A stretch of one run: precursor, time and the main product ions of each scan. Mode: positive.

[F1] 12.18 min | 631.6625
m/z & intensidade \\
156.989 & 8 \\
158.962 & 45 \\
159.960 & 7 \\
216.919 & 7 \\
226.950 & 100 \\
282.743 & 9 \\
289.103 & 9 \\
294.941 & 13 \\
309.286 & 7 \\
310.309 & 8 \\
324.337 & 10 \\
326.865 & 7 \\
331.229 & 8 \\
347.254 & 9 \\
352.320 & 9 \\
362.925 & 70 \\
364.447 & 7 \\
364.930 & 7 \\
365.679 & 10 \\
376.981 & 8 \\
404.138 & 9 \\
430.911 & 84 \\
447.896 & 8 \\
498.898 & 28 \\
531.455 & 8 \\
546.815 & 7 \\
549.630 & 7 \\
564.945 & 8 \\
566.885 & 15 \\
598.888 & 7 \\
608.728 & 8 \\
628.108 & 8 \\
628.416 & 10 \\
629.031 & 9 \\
629.380 & 28 \\
629.558 & 19 \\

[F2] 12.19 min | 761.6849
m/z & intensidade \\
160.084 & 3 \\
183.230 & 4 \\
213.041 & 3 \\
216.922 & 5 \\
226.949 & 16 \\
245.013 & 3 \\
320.146 & 4 \\
321.142 & 3 \\
362.931 & 4 \\
370.119 & 3 \\
403.307 & 3 \\
406.192 & 5 \\
423.204 & 5 \\
428.199 & 3 \\
429.221 & 3 \\
430.905 & 4 \\
490.869 & 5 \\
535.323 & 12 \\
536.340 & 5 \\
556.855 & 3 \\
560.936 & 3 \\
584.381 & 3 \\
585.409 & 4 \\
604.732 & 3 \\
624.860 & 3 \\
626.035 & 3 \\
647.446 & 23 \\
648.449 & 8 \\
663.464 & 3 \\
697.517 & 4 \\
746.563 & 3 \\
757.543 & 9 \\
758.464 & 3 \\
758.549 & 10 \\
759.270 & 3 \\
759.571 & 100 \\

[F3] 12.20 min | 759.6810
m/z & intensidade \\
159.083 & 4 \\
217.074 & 4 \\
220.926 & 4 \\
226.949 & 12 \\
230.143 & 5 \\
246.146 & 5 \\
253.120 & 4 \\
256.130 & 10 \\
257.121 & 5 \\
258.143 & 7 \\
274.141 & 4 \\
292.159 & 4 \\
302.144 & 5 \\
320.148 & 13 \\
402.163 & 5 \\
405.181 & 12 \\
472.258 & 9 \\
501.314 & 7 \\
517.312 & 5 \\
532.287 & 5 \\
535.320 & 15 \\
536.318 & 8 \\
585.400 & 5 \\
589.684 & 4 \\
644.415 & 5 \\
645.425 & 7 \\
647.445 & 73 \\
648.451 & 30 \\
696.512 & 17 \\
697.519 & 10 \\
722.383 & 4 \\
736.811 & 4 \\
756.532 & 100 \\
757.021 & 8 \\
757.293 & 6 \\
757.540 & 53 \\

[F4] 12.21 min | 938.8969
m/z & intensidade \\
158.962 & 17 \\
162.992 & 11 \\
200.944 & 12 \\
226.855 & 11 \\
226.951 & 100 \\
227.951 & 31 \\
243.933 & 11 \\
279.176 & 11 \\
286.192 & 16 \\
294.935 & 13 \\
301.167 & 11 \\
318.168 & 11 \\
331.197 & 15 \\
362.924 & 54 \\
363.922 & 12 \\
374.154 & 12 \\
395.225 & 12 \\
430.910 & 34 \\
498.897 & 25 \\
503.251 & 14 \\
549.339 & 11 \\
566.882 & 22 \\
567.883 & 13 \\
607.386 & 12 \\
634.881 & 22 \\
643.537 & 13 \\
702.851 & 21 \\
724.797 & 11 \\
770.838 & 25 \\
787.818 & 12 \\
802.780 & 12 \\
815.722 & 12 \\
831.589 & 16 \\
839.360 & 11 \\
872.806 & 11 \\
880.658 & 14 \\

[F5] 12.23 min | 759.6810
m/z & intensidade \\
226.949 & 13 \\
256.135 & 11 \\
274.143 & 7 \\
275.140 & 5 \\
292.150 & 12 \\
303.132 & 5 \\
320.146 & 16 \\
338.153 & 5 \\
352.899 & 7 \\
362.930 & 8 \\
405.180 & 8 \\
406.187 & 7 \\
423.205 & 14 \\
430.908 & 6 \\
472.265 & 13 \\
501.307 & 6 \\
502.320 & 6 \\
517.317 & 12 \\
518.290 & 6 \\
535.320 & 29 \\
536.317 & 8 \\
584.385 & 12 \\
644.402 & 13 \\
647.445 & 91 \\
648.448 & 23 \\
648.594 & 5 \\
649.451 & 9 \\
696.508 & 13 \\
697.520 & 9 \\
699.535 & 8 \\
756.538 & 86 \\
757.029 & 22 \\
757.201 & 5 \\
757.537 & 100 \\
757.659 & 6 \\
758.022 & 6 \\

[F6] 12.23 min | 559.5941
m/z & intensidade \\
158.966 & 61 \\
162.941 & 73 \\
216.933 & 56 \\
218.122 & 94 \\
218.925 & 74 \\
226.954 & 85 \\
227.953 & 77 \\
292.959 & 60 \\
324.325 & 76 \\
343.263 & 76 \\
352.842 & 77 \\
352.890 & 66 \\
353.085 & 61 \\
354.902 & 63 \\
420.866 & 68 \\
430.923 & 66 \\
469.331 & 63 \\
488.999 & 58 \\
499.347 & 65 \\
504.841 & 68 \\
516.510 & 100 \\
521.346 & 65 \\
530.504 & 76 \\
556.555 & 63 \\
556.625 & 66 \\
557.342 & 95 \\
557.442 & 66 \\

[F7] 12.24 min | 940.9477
m/z & intensidade \\
158.963 & 57 \\
222.974 & 26 \\
226.949 & 100 \\
227.948 & 22 \\
242.923 & 21 \\
278.179 & 27 \\
291.085 & 19 \\
294.935 & 32 \\
362.929 & 66 \\
369.934 & 24 \\
430.913 & 48 \\
437.889 & 20 \\
469.922 & 21 \\
472.916 & 19 \\
491.361 & 25 \\
493.039 & 19 \\
498.896 & 36 \\
499.898 & 20 \\
566.886 & 36 \\
624.425 & 23 \\
634.883 & 33 \\
669.151 & 28 \\
770.846 & 52 \\
806.048 & 27 \\
823.453 & 28 \\
828.807 & 24 \\
832.631 & 21 \\
857.760 & 23 \\
872.821 & 28 \\
874.865 & 21 \\
906.819 & 19 \\
918.279 & 21 \\
922.820 & 22 \\
923.842 & 20 \\
937.549 & 36 \\
938.678 & 24 \\

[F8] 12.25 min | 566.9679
m/z & intensidade \\
90.974 & 5 \\
133.990 & 5 \\
135.050 & 5 \\
155.181 & 6 \\
158.962 & 41 \\
159.965 & 6 \\
162.941 & 6 \\
225.887 & 5 \\
226.252 & 5 \\
226.950 & 100 \\
228.954 & 6 \\
251.197 & 6 \\
255.289 & 5 \\
282.312 & 6 \\
294.934 & 12 \\
309.327 & 6 \\
325.024 & 7 \\
330.993 & 6 \\
350.871 & 5 \\
352.898 & 7 \\
362.924 & 65 \\
363.929 & 11 \\
422.902 & 5 \\
430.914 & 39 \\
466.532 & 9 \\
468.512 & 6 \\
498.906 & 9 \\
510.081 & 5 \\
510.554 & 6 \\
520.583 & 6 \\
521.571 & 6 \\
522.949 & 5 \\
529.963 & 7 \\
563.435 & 5 \\
564.579 & 8 \\
565.431 & 7 \\

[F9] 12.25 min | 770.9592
m/z & intensidade \\
60.998 & 4 \\
135.110 & 4 \\
158.962 & 20 \\
160.913 & 6 \\
187.143 & 6 \\
214.119 & 4 \\
226.949 & 100 \\
227.064 & 4 \\
227.954 & 11 \\
228.954 & 4 \\
230.924 & 5 \\
290.345 & 4 \\
298.946 & 4 \\
305.757 & 5 \\
308.274 & 4 \\
352.799 & 4 \\
362.929 & 17 \\
363.926 & 4 \\
404.237 & 4 \\
430.909 & 30 \\
432.918 & 4 \\
445.186 & 4 \\
494.878 & 5 \\
498.895 & 37 \\
536.429 & 4 \\
540.914 & 4 \\
566.883 & 25 \\
566.974 & 5 \\
567.885 & 7 \\
570.106 & 5 \\
634.869 & 20 \\
641.877 & 5 \\
701.002 & 5 \\
702.847 & 7 \\
768.651 & 4 \\
769.446 & 4 \\

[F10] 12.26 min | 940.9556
m/z & intensidade \\
151.835 & 32 \\
158.113 & 35 \\
158.961 & 26 \\
224.108 & 32 \\
226.950 & 90 \\
268.962 & 26 \\
282.270 & 28 \\
362.926 & 90 \\
374.156 & 51 \\
430.909 & 96 \\
431.904 & 29 \\
470.107 & 32 \\
495.583 & 34 \\
498.900 & 39 \\
510.994 & 38 \\
514.884 & 32 \\
566.887 & 86 \\
568.885 & 31 \\
593.289 & 30 \\
635.869 & 37 \\
644.633 & 26 \\
662.910 & 26 \\
699.259 & 26 \\
702.858 & 100 \\
754.313 & 30 \\
770.846 & 60 \\
831.599 & 30 \\
857.130 & 26 \\
857.719 & 26 \\
874.317 & 26 \\
877.296 & 26 \\
881.664 & 32 \\
906.814 & 54 \\
919.431 & 28 \\
938.679 & 29 \\
938.759 & 26 \\

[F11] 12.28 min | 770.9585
m/z & intensidade \\
124.124 & 7 \\
135.001 & 6 \\
158.962 & 45 \\
176.861 & 6 \\
225.924 & 8 \\
226.949 & 100 \\
227.952 & 8 \\
228.961 & 7 \\
282.320 & 6 \\
291.197 & 7 \\
291.897 & 6 \\
292.966 & 8 \\
343.916 & 7 \\
362.922 & 27 \\
362.962 & 7 \\
408.957 & 7 \\
422.911 & 6 \\
430.908 & 55 \\
431.912 & 7 \\
432.815 & 6 \\
432.911 & 9 \\
498.902 & 51 \\
499.906 & 12 \\
507.134 & 6 \\
566.889 & 17 \\
567.885 & 7 \\
634.577 & 6 \\
634.877 & 27 \\
635.868 & 7 \\
687.427 & 6 \\
702.858 & 12 \\
706.621 & 6 \\
710.345 & 6 \\
730.429 & 8 \\
767.197 & 6 \\
769.034 & 8 \\

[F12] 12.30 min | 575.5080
m/z & intensidade \\
181.945 & 12 \\
226.950 & 39 \\
320.867 & 15 \\
326.211 & 13 \\
351.175 & 27 \\
352.176 & 11 \\
354.251 & 12 \\
392.743 & 12 \\
406.299 & 12 \\
421.261 & 12 \\
439.159 & 12 \\
441.305 & 13 \\
448.762 & 12 \\
463.305 & 100 \\
464.311 & 42 \\
469.257 & 19 \\
492.556 & 12 \\
507.137 & 12 \\
516.461 & 13 \\
524.575 & 12 \\
530.151 & 14 \\
534.347 & 13 \\
540.317 & 13 \\
541.367 & 17 \\
560.350 & 13 \\
568.895 & 13 \\
572.579 & 18 \\
573.396 & 30 \\
573.449 & 12 \\
573.566 & 21 \\

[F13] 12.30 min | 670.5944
m/z & intensidade \\
90.972 & 12 \\
136.108 & 14 \\
149.058 & 15 \\
158.964 & 35 \\
176.979 & 17 \\
211.094 & 12 \\
226.952 & 58 \\
261.182 & 14 \\
265.970 & 12 \\
268.713 & 11 \\
278.915 & 13 \\
283.263 & 25 \\
311.286 & 14 \\
316.106 & 15 \\
334.133 & 17 \\
349.328 & 12 \\
362.921 & 28 \\
430.911 & 29 \\
430.966 & 12 \\
441.866 & 14 \\
446.252 & 81 \\
447.252 & 13 \\
498.894 & 17 \\
530.371 & 13 \\
531.090 & 12 \\
531.384 & 20 \\
558.375 & 100 \\
559.384 & 59 \\
560.385 & 32 \\
566.334 & 12 \\
566.906 & 13 \\
572.570 & 12 \\
604.388 & 14 \\
612.497 & 12 \\
643.173 & 17 \\
667.690 & 14 \\

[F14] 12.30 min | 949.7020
m/z & intensidade \\
226.952 & 70 \\
227.961 & 17 \\
233.152 & 20 \\
337.130 & 28 \\
338.225 & 17 \\
343.140 & 19 \\
430.918 & 32 \\
473.279 & 17 \\
501.233 & 46 \\
503.248 & 34 \\
506.265 & 46 \\
507.277 & 22 \\
508.287 & 22 \\
509.279 & 17 \\
517.264 & 100 \\
518.262 & 25 \\
534.261 & 37 \\
535.269 & 37 \\
552.285 & 17 \\
565.286 & 18 \\
580.258 & 23 \\
581.284 & 16 \\
619.302 & 24 \\
620.300 & 23 \\
621.282 & 25 \\
676.284 & 23 \\
676.947 & 17 \\
707.305 & 42 \\
708.308 & 41 \\
709.308 & 19 \\
861.547 & 20 \\
887.585 & 19 \\
917.531 & 17 \\
945.716 & 26 \\
946.740 & 25 \\
947.697 & 41 \\

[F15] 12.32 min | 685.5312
m/z & intensidade \\
117.096 & 52 \\
132.982 & 40 \\
136.117 & 55 \\
140.975 & 55 \\
158.965 & 58 \\
216.916 & 51 \\
226.949 & 34 \\
277.179 & 42 \\
284.922 & 45 \\
310.913 & 44 \\
336.222 & 41 \\
362.926 & 33 \\
399.265 & 41 \\
420.860 & 43 \\
430.905 & 100 \\
447.370 & 60 \\
466.814 & 49 \\
483.328 & 43 \\
496.268 & 44 \\
524.487 & 38 \\
540.704 & 38 \\
542.520 & 53 \\
549.467 & 39 \\
562.952 & 41 \\
570.884 & 47 \\
588.575 & 49 \\
593.641 & 49 \\
599.357 & 61 \\
625.538 & 55 \\
646.639 & 58 \\
650.932 & 56 \\
660.830 & 44 \\
683.432 & 71 \\
683.491 & 44 \\
683.607 & 55 \\
683.689 & 51 \\

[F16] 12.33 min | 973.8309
m/z & intensidade \\
158.962 & 31 \\
226.951 & 100 \\
227.105 & 12 \\
227.956 & 12 \\
243.111 & 14 \\
331.650 & 13 \\
333.095 & 16 \\
351.109 & 39 \\
352.111 & 12 \\
362.926 & 65 \\
364.186 & 15 \\
369.113 & 23 \\
376.178 & 15 \\
430.916 & 30 \\
431.911 & 13 \\
566.899 & 25 \\
572.550 & 12 \\
611.265 & 12 \\
614.394 & 15 \\
621.265 & 12 \\
621.428 & 12 \\
634.886 & 17 \\
702.865 & 34 \\
728.808 & 13 \\
766.842 & 13 \\
770.841 & 24 \\
787.508 & 15 \\
801.557 & 21 \\
838.847 & 23 \\
855.976 & 14 \\
906.826 & 21 \\
914.683 & 15 \\
970.744 & 23 \\
971.553 & 20 \\
971.711 & 24 \\
971.757 & 26 \\

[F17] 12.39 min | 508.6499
m/z & intensidade \\
221.200 & 68 \\
255.287 & 59 \\
256.265 & 96 \\
276.976 & 60 \\
316.797 & 40 \\
371.167 & 46 \\
372.178 & 57 \\
439.146 & 30 \\
464.521 & 54 \\
467.795 & 46 \\
480.077 & 57 \\
492.515 & 49 \\
492.652 & 58 \\
493.328 & 41 \\
505.814 & 49 \\
506.512 & 58 \\
506.564 & 100 \\

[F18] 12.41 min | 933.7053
m/z & intensidade \\
226.951 & 62 \\
255.039 & 30 \\
294.935 & 22 \\
323.112 & 24 \\
333.141 & 23 \\
417.193 & 29 \\
429.016 & 24 \\
430.916 & 33 \\
476.209 & 24 \\
480.265 & 22 \\
487.273 & 24 \\
493.288 & 33 \\
498.900 & 23 \\
503.243 & 26 \\
566.900 & 28 \\
569.258 & 22 \\
575.420 & 23 \\
634.876 & 30 \\
820.415 & 24 \\
841.521 & 27 \\
845.574 & 36 \\
846.574 & 100 \\
847.569 & 54 \\
848.584 & 63 \\
867.883 & 22 \\
869.537 & 22 \\
873.552 & 35 \\
887.232 & 22 \\
901.544 & 46 \\
902.547 & 32 \\
915.644 & 29 \\
930.625 & 24 \\
930.722 & 32 \\
931.655 & 37 \\
931.713 & 28 \\
933.702 & 38 \\

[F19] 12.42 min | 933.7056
m/z & intensidade \\
227.005 & 38 \\
263.152 & 21 \\
312.386 & 22 \\
323.211 & 27 \\
352.992 & 19 \\
417.257 & 21 \\
430.257 & 20 \\
478.951 & 20 \\
479.362 & 26 \\
480.357 & 22 \\
485.340 & 23 \\
491.353 & 20 \\
547.353 & 37 \\
551.394 & 32 \\
557.001 & 21 \\
568.441 & 21 \\
589.455 & 20 \\
621.432 & 35 \\
656.462 & 24 \\
660.968 & 20 \\
703.038 & 21 \\
845.757 & 25 \\
846.767 & 95 \\
847.770 & 100 \\
848.776 & 30 \\
852.423 & 22 \\
870.797 & 21 \\
873.758 & 24 \\
901.764 & 39 \\
902.765 & 55 \\
903.767 & 28 \\
930.859 & 39 \\
931.416 & 20 \\
931.872 & 32 \\
931.963 & 46 \\
932.019 & 24 \\

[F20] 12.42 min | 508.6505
m/z & intensidade \\
256.323 & 80 \\
284.302 & 43 \\
285.243 & 63 \\
339.148 & 36 \\
371.252 & 42 \\
439.258 & 29 \\
461.403 & 38 \\
463.367 & 43 \\
466.526 & 36 \\
490.515 & 41 \\
492.673 & 41 \\
493.672 & 38 \\
505.680 & 61 \\
506.685 & 100 \\

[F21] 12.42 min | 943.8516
m/z & intensidade \\
188.214 & 19 \\
200.990 & 16 \\
201.010 & 15 \\
227.002 & 100 \\
277.242 & 16 \\
393.266 & 19 \\
493.389 & 15 \\
495.336 & 15 \\
501.384 & 15 \\
502.356 & 15 \\
507.400 & 17 \\
517.385 & 53 \\
534.391 & 47 \\
552.397 & 23 \\
552.463 & 20 \\
558.585 & 15 \\
565.375 & 16 \\
579.399 & 17 \\
589.385 & 32 \\
619.435 & 29 \\
620.446 & 30 \\
621.424 & 65 \\
622.429 & 23 \\
638.448 & 17 \\
656.580 & 15 \\
704.593 & 15 \\
707.483 & 50 \\
719.646 & 16 \\
771.044 & 16 \\
831.799 & 33 \\
831.935 & 16 \\
917.774 & 16 \\
940.914 & 31 \\
941.832 & 18 \\
941.939 & 43 \\
943.847 & 15 \\

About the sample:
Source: Cyanobacteria
Instrument: maXis
Preparation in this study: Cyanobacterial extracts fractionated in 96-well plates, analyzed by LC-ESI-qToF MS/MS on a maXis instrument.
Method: LC-ESI-qToF MS/MS, maXis
Project: Cyanobacteria
Accession: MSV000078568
